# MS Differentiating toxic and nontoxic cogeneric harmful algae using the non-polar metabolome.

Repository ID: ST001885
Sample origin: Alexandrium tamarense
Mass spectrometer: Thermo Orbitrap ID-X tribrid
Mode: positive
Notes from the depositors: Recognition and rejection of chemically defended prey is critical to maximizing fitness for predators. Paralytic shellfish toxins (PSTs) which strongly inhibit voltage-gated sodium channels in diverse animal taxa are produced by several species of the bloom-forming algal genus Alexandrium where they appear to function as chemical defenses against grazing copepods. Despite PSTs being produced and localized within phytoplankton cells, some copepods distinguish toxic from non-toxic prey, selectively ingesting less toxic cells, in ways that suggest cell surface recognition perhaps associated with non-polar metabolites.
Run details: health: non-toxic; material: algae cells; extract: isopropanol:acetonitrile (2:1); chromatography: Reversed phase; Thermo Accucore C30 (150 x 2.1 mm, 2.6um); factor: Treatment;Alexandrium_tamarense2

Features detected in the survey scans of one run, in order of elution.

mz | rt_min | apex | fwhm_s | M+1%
812.546 | 3.54 | 1.2e6 | 5 | -
724.513 | 3.54 | 6.2e5 | 3 | -
930.615 | 3.55 | 1.6e6 | 4 | 47
851.599 | 3.55 | 8.2e5 | 6 | 64
812.604 | 3.57 | 1.9e6 | 6 | -
736.594 | 3.57 | 1.6e6 | 3 | -
842.578 | 3.57 | 1.4e6 | 3 | -
813.548 | 3.57 | 9.4e5 | 4 | -
1099.638 | 3.57 | 6.2e5 | 4 | -
173.448 | 3.58 | 1.3e6 | 2 | -
821.270 | 3.58 | 7.9e5 | 5 | -
808.049 | 3.58 | 7.7e5 | 5 | -
762.528 | 3.59 | 2.7e6 | 4 | 40
576.462 | 3.59 | 1.6e6 | 3 | -
770.593 | 3.59 | 7.3e5 | 4 | -
1851.226 | 3.59 | 6.0e5 | 6 | -
956.631 | 3.59 | 2.2e6 | 2 | 37
173.449 | 3.60 | 1.9e6 | 5 | -
614.478 | 3.60 | 1.5e6 | 5 | -
750.528 | 3.60 | 1.4e6 | 5 | -
655.513 | 3.61 | 1.0e6 | 4 | -
591.440 | 3.61 | 8.5e5 | 2 | -
602.478 | 3.61 | 8.3e5 | 4 | -
335.258 | 3.61 | 7.6e5 | 4 | -
423.431 | 3.61 | 7.1e5 | 9 | -
700.551 | 3.62 | 1.4e6 | 12 | 56
609.451 | 3.62 | 1.4e6 | 4 | 54
672.520 | 3.62 | 1.0e6 | 3 | -
631.433 | 3.63 | 3.5e6 | 4 | 29
747.502 | 3.63 | 3.0e6 | 3 | 34
889.576 | 3.63 | 1.3e6 | 6 | -
655.493 | 3.63 | 8.7e5 | 6 | -
576.466 | 3.64 | 3.3e6 | 3 | 40
618.513 | 3.64 | 2.7e6 | 3 | 32
604.461 | 3.64 | 2.4e6 | 4 | -
654.509 | 3.64 | 2.2e6 | 4 | -
748.549 | 3.64 | 1.5e6 | 4 | 56
775.553 | 3.64 | 1.3e6 | 2 | 23
553.390 | 3.64 | 1.1e6 | 3 | 54
756.599 | 3.64 | 6.2e5 | 6 | -
632.528 | 3.65 | 1.4e6 | 3 | 43
1495.085 | 3.65 | 1.4e6 | 2 | 96
774.550 | 3.65 | 1.2e6 | 4 | -
758.614 | 3.65 | 1.2e6 | 3 | 48
698.536 | 3.65 | 6.6e5 | 4 | 49
698.499 | 3.66 | 1.4e6 | 5 | 49
726.531 | 3.66 | 8.5e5 | 4 | 44
966.682 | 3.67 | 4.5e6 | 4 | 72
635.467 | 3.67 | 2.4e6 | 4 | 48
1292.912 | 3.67 | 1.2e6 | 2 | 53
1203.844 | 3.67 | 1.1e6 | 3 | 75
768.578 | 3.67 | 9.3e5 | 3 | 59
333.242 | 3.67 | 9.1e5 | 3 | 21
1291.909 | 3.67 | 8.4e5 | 3 | -
617.456 | 3.67 | 8.1e5 | 3 | 54
941.691 | 3.67 | 7.4e5 | 6 | 38
634.508 | 3.68 | 3.2e6 | 3 | 41
569.385 | 3.68 | 2.8e6 | 4 | 32
648.523 | 3.68 | 1.2e6 | 4 | 35
1198.889 | 3.68 | 6.1e5 | 3 | 65
692.525 | 3.69 | 1.3e6 | 4 | 37
616.494 | 3.69 | 1.1e6 | 4 | 50
956.631 | 3.70 | 1.6e6 | 3 | -
1315.909 | 3.70 | 1.5e6 | 3 | 110
692.567 | 3.70 | 1.3e6 | 4 | 56
940.687 | 3.70 | 1.2e6 | 5 | -
669.449 | 3.70 | 1.1e6 | 4 | 47
914.620 | 3.70 | 1.0e6 | 5 | 50
411.431 | 3.70 | 9.5e5 | 3 | 26
686.572 | 3.70 | 8.4e5 | 3 | 39
1222.889 | 3.70 | 7.9e5 | 2 | 40
740.604 | 3.70 | 6.2e5 | 4 | 51
659.467 | 3.71 | 2.5e6 | 4 | 40
697.423 | 3.71 | 1.1e6 | 5 | 54
641.457 | 3.71 | 1.1e6 | 4 | 38
478.389 | 3.71 | 9.0e5 | 8 | 30
1227.845 | 3.71 | 7.1e5 | 3 | 120
630.477 | 3.71 | 6.8e5 | 6 | 34
1339.909 | 3.71 | 2.4e6 | 4 | 77
703.505 | 3.71 | 1.7e6 | 5 | 53
331.227 | 3.71 | 9.4e5 | 4 | 23
774.531 | 3.71 | 9.1e5 | 3 | 48
385.274 | 3.71 | 8.0e5 | 4 | -
818.578 | 3.71 | 6.4e5 | 4 | 60
858.645 | 3.72 | 2.4e6 | 9 | 55
679.491 | 3.72 | 7.9e5 | 12 | 55
651.640 | 3.72 | 6.9e5 | 4 | 45
798.588 | 3.73 | 4.4e6 | 7 | 54
924.692 | 3.73 | 2.5e6 | 8 | 67
812.544 | 3.73 | 1.9e6 | 4 | 55
766.547 | 3.74 | 1.8e6 | 5 | 53
1149.654 | 3.74 | 1.3e6 | 4 | 82
821.588 | 3.75 | 1.1e6 | 4 | -
797.518 | 3.75 | 7.6e5 | 4 | 44
771.502 | 3.75 | 6.3e5 | 4 | 63
1044.668 | 3.76 | 3.3e6 | 4 | 53
717.526 | 3.76 | 2.4e6 | 4 | 33
792.563 | 3.76 | 1.6e6 | 6 | 55
838.619 | 3.76 | 1.4e6 | 4 | 47
436.342 | 3.76 | 8.1e5 | 8 | 35
866.651 | 3.77 | 8.7e5 | 3 | 42
922.677 | 3.77 | 8.1e5 | 6 | 71
1243.909 | 3.78 | 2.0e6 | 2 | 76
627.460 | 3.78 | 8.7e5 | 3 | -
937.586 | 3.78 | 8.2e5 | 3 | 60
636.520 | 3.78 | 7.3e5 | 3 | 40
650.536 | 3.78 | 7.2e5 | 3 | 46
655.505 | 3.78 | 7.1e5 | 2 | -
649.423 | 3.78 | 6.4e5 | 2 | -
932.631 | 3.79 | 5.4e6 | 3 | 56
611.467 | 3.79 | 3.9e6 | 3 | 46
593.457 | 3.79 | 1.5e6 | 3 | 49
834.564 | 3.79 | 8.1e5 | 2 | 54
622.504 | 3.79 | 6.6e5 | 3 | -
712.572 | 3.79 | 6.4e5 | 3 | 45
881.610 | 3.81 | 2.6e6 | 3 | 50
1433.045 | 3.81 | 1.3e6 | 2 | 91
640.494 | 3.81 | 9.8e5 | 5 | 48
812.597 | 3.81 | 9.3e5 | 7 | -
576.462 | 3.82 | 5.4e6 | 6 | 45
687.534 | 3.82 | 1.2e6 | 6 | -
173.448 | 3.82 | 2.2e6 | 6 | -
670.507 | 3.82 | 7.6e5 | 3 | -
739.532 | 3.83 | 1.7e6 | 5 | -
807.084 | 3.83 | 1.7e6 | 5 | -
1609.185 | 3.83 | 1.6e6 | 4 | 115
794.202 | 3.83 | 1.6e6 | 6 | -
1622.183 | 3.84 | 2.1e6 | 4 | 84
808.098 | 3.84 | 9.0e5 | 5 | -
200.276 | 3.84 | 6.4e5 | 6 | -
173.449 | 3.85 | 2.6e6 | 5 | -
1500.169 | 3.85 | 2.0e6 | 3 | 107
549.488 | 3.85 | 1.2e6 | 5 | -
738.528 | 3.86 | 3.3e6 | 6 | -
798.589 | 3.86 | 1.0e6 | 6 | -
795.191 | 3.86 | 9.4e5 | 5 | -
1851.234 | 3.86 | 7.1e5 | 8 | -
602.478 | 3.87 | 2.5e6 | 4 | 53
721.501 | 3.87 | 1.2e6 | 4 | -
744.599 | 3.88 | 2.3e6 | 5 | 60
764.544 | 3.88 | 1.9e6 | 4 | -
824.592 | 3.88 | 1.0e6 | 8 | -
831.570 | 3.88 | 6.2e5 | 2 | -
928.636 | 3.89 | 1.1e6 | 4 | 63
698.499 | 3.90 | 5.5e6 | 4 | 53
1481.069 | 3.90 | 2.7e6 | 3 | 111
728.567 | 3.90 | 1.1e6 | 3 | -
334.246 | 3.90 | 7.1e5 | 3 | -
644.525 | 3.90 | 6.2e5 | 4 | -
768.578 | 3.91 | 2.0e6 | 4 | 59
643.472 | 3.91 | 1.9e6 | 4 | -
333.242 | 3.91 | 1.8e6 | 4 | -
782.593 | 3.91 | 1.2e6 | 4 | 54
858.645 | 3.91 | 8.5e5 | 6 | 61
918.646 | 3.91 | 6.7e5 | 2 | 80
666.510 | 3.91 | 6.1e5 | 3 | -
690.509 | 3.92 | 5.6e6 | 4 | 43
1343.940 | 3.92 | 2.1e6 | 3 | 110
573.488 | 3.92 | 1.4e6 | 4 | 44
726.588 | 3.92 | 1.3e6 | 5 | 56
726.530 | 3.92 | 1.3e6 | 4 | 59
776.546 | 3.92 | 1.2e6 | 3 | 46
852.677 | 3.92 | 1.0e6 | 3 | 55
745.502 | 3.92 | 1.0e6 | 3 | 45
349.237 | 3.92 | 8.3e5 | 3 | -
768.562 | 3.93 | 3.2e6 | 5 | 47
728.603 | 3.93 | 1.5e6 | 2 | -
705.520 | 3.93 | 1.3e6 | 4 | 48
699.439 | 3.93 | 1.1e6 | 4 | -
644.546 | 3.93 | 8.4e5 | 5 | -
385.274 | 3.93 | 7.8e5 | 4 | -
588.499 | 3.93 | 2.9e6 | 4 | 51
635.503 | 3.93 | 6.3e5 | 4 | 52
570.488 | 3.94 | 9.0e5 | 4 | 38
765.541 | 3.95 | 8.1e5 | 8 | 58
624.499 | 3.95 | 7.5e5 | 4 | -
982.646 | 3.96 | 3.6e6 | 4 | 54
839.528 | 3.96 | 2.4e6 | 4 | 42
383.331 | 3.96 | 1.6e6 | 3 | 26
816.635 | 3.96 | 1.1e6 | 4 | 59
661.519 | 3.96 | 7.1e5 | 4 | 40
644.492 | 3.97 | 2.5e6 | 4 | 29
516.462 | 3.97 | 1.9e6 | 4 | 35
488.431 | 3.97 | 1.4e6 | 4 | 31
471.404 | 3.97 | 1.2e6 | 4 | 34
862.604 | 3.97 | 7.5e5 | 4 | 66
925.696 | 3.97 | 6.1e5 | 6 | 45
752.567 | 3.98 | 5.0e6 | 5 | 48
728.604 | 3.98 | 1.4e6 | 5 | 50
514.558 | 3.98 | 1.1e6 | 2 | 21
471.507 | 3.98 | 9.8e5 | 2 | -
798.646 | 3.98 | 8.0e5 | 4 | 52
624.520 | 3.98 | 7.2e5 | 6 | 51
895.844 | 3.99 | 8.0e5 | 3 | 49
774.549 | 3.99 | 6.5e5 | 4 | 51
799.534 | 3.99 | 6.4e5 | 5 | -
656.582 | 3.99 | 6.3e5 | 4 | -
498.536 | 4.00 | 1.8e6 | 4 | 30
469.484 | 4.00 | 1.8e6 | 5 | 27
936.991 | 4.00 | 1.6e6 | 3 | 60
470.504 | 4.01 | 4.3e6 | 6 | 34
794.578 | 4.01 | 2.9e6 | 4 | 43
882.615 | 4.01 | 1.5e6 | 4 | 44
1061.922 | 4.01 | 1.5e6 | 4 | 88
871.868 | 4.01 | 7.7e5 | 3 | 62
1083.904 | 4.01 | 6.9e5 | 4 | 83
659.465 | 4.02 | 4.2e6 | 4 | 38
447.428 | 4.02 | 2.2e6 | 4 | 25
860.588 | 4.02 | 1.7e6 | 4 | 49
1007.873 | 4.02 | 1.5e6 | 4 | 69
646.453 | 4.02 | 8.5e5 | 5 | 58
682.541 | 4.03 | 2.3e6 | 6 | 46
985.891 | 4.03 | 2.1e6 | 3 | 57
561.451 | 4.03 | 2.1e6 | 4 | 37
815.724 | 4.03 | 1.8e6 | 6 | 59
822.586 | 4.03 | 1.7e6 | 4 | 39
1192.754 | 4.03 | 1.3e6 | 4 | 65
632.493 | 4.03 | 1.1e6 | 4 | 36
637.483 | 4.03 | 1.0e6 | 4 | 45
941.527 | 4.03 | 8.6e5 | 4 | 74
1035.906 | 4.03 | 8.6e5 | 4 | 82
649.519 | 4.03 | 7.9e5 | 3 | -
583.433 | 4.04 | 5.7e6 | 4 | 36
633.449 | 4.04 | 2.6e6 | 4 | 47
1143.877 | 4.04 | 1.8e6 | 3 | 52
633.507 | 4.04 | 1.3e6 | 4 | 33
543.441 | 4.04 | 1.2e6 | 4 | 41
611.467 | 4.04 | 8.9e5 | 3 | 32
604.515 | 4.04 | 7.0e5 | 4 | 24
791.579 | 4.04 | 6.6e5 | 6 | -
1219.909 | 4.04 | 6.5e5 | 4 | 79
744.562 | 4.04 | 2.8e6 | 4 | 47
658.508 | 4.04 | 1.9e6 | 3 | 47
675.534 | 4.04 | 1.7e6 | 4 | 39
656.583 | 4.04 | 1.1e6 | 4 | 48
575.503 | 4.04 | 1.1e6 | 4 | 43
842.651 | 4.04 | 1.1e6 | 3 | 72
656.525 | 4.04 | 1.1e6 | 5 | 51
760.557 | 4.04 | 8.6e5 | 8 | 42
590.478 | 4.04 | 6.9e5 | 10 | 46
749.518 | 4.04 | 6.8e5 | 3 | 43
285.242 | 4.04 | 6.1e5 | 5 | -
908.631 | 4.05 | 5.5e6 | 4 | 51
808.651 | 4.05 | 1.5e6 | 4 | 50
631.491 | 4.05 | 1.3e6 | 4 | -
660.520 | 4.05 | 1.0e6 | 4 | 34
913.586 | 4.05 | 8.3e5 | 3 | -
852.635 | 4.06 | 1.4e6 | 4 | 65
606.509 | 4.06 | 1.3e6 | 5 | 53
654.567 | 4.07 | 2.6e6 | 8 | 57
817.510 | 4.08 | 2.4e6 | 5 | 40
640.494 | 4.08 | 6.3e5 | 7 | 58
1641.130 | 4.09 | 1.1e6 | 4 | 140
840.587 | 4.09 | 1.1e6 | 4 | 54
1607.077 | 4.09 | 1.1e6 | 4 | 89
1194.818 | 4.09 | 9.1e5 | 4 | 114
1624.103 | 4.09 | 8.4e5 | 4 | 89
907.522 | 4.09 | 6.2e5 | 4 | 63
604.494 | 4.10 | 2.0e6 | 5 | 37
752.604 | 4.10 | 1.8e6 | 5 | 61
924.692 | 4.10 | 1.2e6 | 8 | 59
591.498 | 4.10 | 8.3e5 | 7 | -
711.486 | 4.10 | 7.4e5 | 2 | -
760.609 | 4.11 | 4.5e6 | 4 | 54
674.536 | 4.11 | 3.3e6 | 4 | 45
696.614 | 4.11 | 1.0e6 | 7 | -
648.520 | 4.11 | 7.7e5 | 8 | 57
944.661 | 4.11 | 6.6e5 | 6 | 64
1111.938 | 4.11 | 6.6e5 | 4 | 75
609.509 | 4.12 | 2.7e6 | 6 | 32
1499.047 | 4.12 | 2.3e6 | 3 | 87
669.488 | 4.12 | 1.5e6 | 5 | 46
804.616 | 4.12 | 8.4e5 | 4 | -
834.667 | 4.12 | 7.5e5 | 4 | 61
564.462 | 4.12 | 6.9e5 | 4 | 33
687.498 | 4.13 | 4.2e6 | 4 | 40
626.536 | 4.13 | 4.1e6 | 6 | 44
451.462 | 4.13 | 1.4e6 | 4 | 24
359.258 | 4.13 | 1.2e6 | 4 | 20
173.448 | 4.13 | 8.2e5 | 3 | -
1395.971 | 4.14 | 1.3e6 | 4 | 90
794.578 | 4.15 | 4.5e6 | 4 | 29
780.562 | 4.15 | 1.7e6 | 3 | 45
385.274 | 4.15 | 1.4e6 | 4 | 23
570.488 | 4.15 | 1.2e6 | 4 | 35
173.449 | 4.15 | 8.0e5 | 7 | -
778.561 | 4.15 | 7.1e5 | 4 | -
588.499 | 4.16 | 2.4e6 | 4 | 42
731.536 | 4.16 | 1.8e6 | 5 | -
613.483 | 4.16 | 1.5e6 | 3 | 38
752.544 | 4.16 | 1.4e6 | 4 | 55
708.556 | 4.16 | 1.4e6 | 5 | -
706.504 | 4.16 | 1.2e6 | 4 | 47
367.336 | 4.16 | 1.1e6 | 4 | 33
725.454 | 4.16 | 8.7e5 | 5 | 38
799.533 | 4.16 | 7.9e5 | 3 | -
392.288 | 4.16 | 7.6e5 | 6 | -
679.671 | 4.16 | 7.4e5 | 4 | -
949.569 | 4.16 | 7.2e5 | 3 | 93
692.525 | 4.16 | 7.1e5 | 4 | 59
632.516 | 4.16 | 2.6e6 | 3 | -
778.547 | 4.16 | 1.3e6 | 4 | 43
652.551 | 4.16 | 8.8e5 | 4 | 45
800.528 | 4.17 | 9.3e5 | 4 | 39
672.520 | 4.17 | 7.3e5 | 4 | 36
930.645 | 4.19 | 3.1e6 | 4 | 58
700.551 | 4.19 | 8.3e5 | 8 | -
790.538 | 4.19 | 7.5e5 | 5 | -
425.447 | 4.20 | 3.9e6 | 5 | -
1000.724 | 4.20 | 2.1e6 | 4 | 75
1014.739 | 4.20 | 2.0e6 | 3 | 57
958.677 | 4.20 | 1.9e6 | 4 | 63
512.551 | 4.20 | 1.7e6 | 4 | 27
764.625 | 4.20 | 1.1e6 | 4 | 49
526.567 | 4.20 | 8.8e5 | 4 | 34
628.494 | 4.21 | 3.0e6 | 6 | 41
602.478 | 4.21 | 1.8e6 | 6 | 36
780.596 | 4.21 | 1.1e6 | 3 | 44
635.465 | 4.23 | 3.5e6 | 7 | 42
658.541 | 4.23 | 2.0e6 | 8 | 41
764.544 | 4.23 | 1.6e6 | 5 | 45
766.583 | 4.23 | 1.4e6 | 4 | 47
576.499 | 4.24 | 2.8e6 | 4 | 37
636.520 | 4.25 | 1.1e6 | 4 | 51
790.640 | 4.25 | 9.7e5 | 3 | 42
1297.956 | 4.25 | 9.6e5 | 4 | 88
558.488 | 4.25 | 9.3e5 | 4 | 35
714.588 | 4.26 | 3.5e6 | 5 | 50
609.449 | 4.27 | 3.0e6 | 6 | 41
569.456 | 4.27 | 6.4e5 | 4 | 44
1347.971 | 4.27 | 3.5e6 | 4 | 90
335.258 | 4.27 | 3.2e6 | 4 | 21
802.619 | 4.27 | 2.6e6 | 4 | 68
645.488 | 4.27 | 2.3e6 | 4 | 45
784.630 | 4.27 | 1.9e6 | 4 | 47
1271.940 | 4.27 | 1.5e6 | 5 | 87
632.525 | 4.27 | 1.3e6 | 6 | -
173.448 | 4.27 | 7.8e5 | 5 | -
587.467 | 4.28 | 1.7e6 | 4 | -
701.454 | 4.28 | 1.5e6 | 5 | 47
760.656 | 4.28 | 7.1e5 | 4 | 50
285.242 | 4.28 | 7.0e5 | 4 | -
638.608 | 4.28 | 6.5e5 | 3 | 35
591.498 | 4.28 | 6.4e5 | 4 | -
707.536 | 4.29 | 2.1e6 | 6 | 54
798.609 | 4.29 | 9.1e5 | 5 | 49
778.561 | 4.29 | 8.5e5 | 4 | 38
616.494 | 4.29 | 6.4e5 | 3 | 41
970.683 | 4.31 | 5.2e6 | 4 | 60
768.635 | 4.31 | 3.8e6 | 4 | 45
810.573 | 4.31 | 2.0e6 | 4 | 53
690.507 | 4.31 | 1.8e6 | 4 | 43
827.599 | 4.31 | 1.3e6 | 4 | 37
1214.823 | 4.31 | 1.1e6 | 4 | 69
924.693 | 4.31 | 9.7e5 | 6 | 56
975.638 | 4.31 | 8.2e5 | 4 | 58
1352.041 | 4.31 | 7.9e5 | 3 | 115
946.677 | 4.31 | 6.4e5 | 6 | 70
651.567 | 4.33 | 9.9e5 | 7 | 53
436.342 | 4.34 | 1.0e6 | 17 | -
694.505 | 4.34 | 8.4e5 | 4 | -
602.514 | 4.35 | 8.4e5 | 6 | 54
633.526 | 4.35 | 7.4e5 | 9 | 34
478.389 | 4.36 | 1.0e6 | 10 | -
675.571 | 4.36 | 9.9e5 | 4 | 43
828.635 | 4.37 | 2.3e6 | 6 | 59
588.466 | 4.37 | 1.9e6 | 5 | 40
1402.057 | 4.37 | 9.0e5 | 4 | 104
718.541 | 4.37 | 8.6e5 | 5 | 68
720.599 | 4.37 | 6.9e5 | 6 | -
800.619 | 4.38 | 1.1e6 | 5 | 47
804.577 | 4.38 | 8.0e5 | 5 | 51
534.452 | 4.38 | 7.1e5 | 12 | 44
439.462 | 4.38 | 6.8e5 | 4 | -
757.552 | 4.38 | 4.0e6 | 5 | 61
1448.003 | 4.38 | 3.2e6 | 4 | 108
708.520 | 4.38 | 1.6e6 | 4 | 46
814.635 | 4.38 | 1.0e6 | 6 | 62
744.556 | 4.38 | 6.5e5 | 4 | -
894.682 | 4.39 | 5.5e6 | 4 | 67
385.274 | 4.39 | 5.1e6 | 4 | 33
706.541 | 4.39 | 4.1e6 | 4 | 47
695.504 | 4.39 | 2.1e6 | 4 | 55
715.566 | 4.39 | 1.5e6 | 4 | 48
828.578 | 4.39 | 1.4e6 | 4 | 59
1443.048 | 4.39 | 1.1e6 | 4 | 119
762.573 | 4.39 | 9.6e5 | 4 | -
677.583 | 4.39 | 8.4e5 | 4 | 38
578.514 | 4.39 | 7.4e5 | 7 | -
751.470 | 4.40 | 1.8e6 | 7 | 50
371.316 | 4.40 | 1.4e6 | 7 | -
763.576 | 4.40 | 8.2e5 | 3 | -
642.509 | 4.40 | 7.7e5 | 4 | -
774.548 | 4.40 | 6.6e5 | 4 | -
608.525 | 4.41 | 2.0e6 | 6 | 39
1297.956 | 4.41 | 1.9e6 | 6 | 82
546.459 | 4.41 | 1.1e6 | 3 | -
674.536 | 4.41 | 7.4e5 | 8 | -
563.467 | 4.42 | 3.6e6 | 6 | 35
545.457 | 4.42 | 3.1e6 | 6 | 37
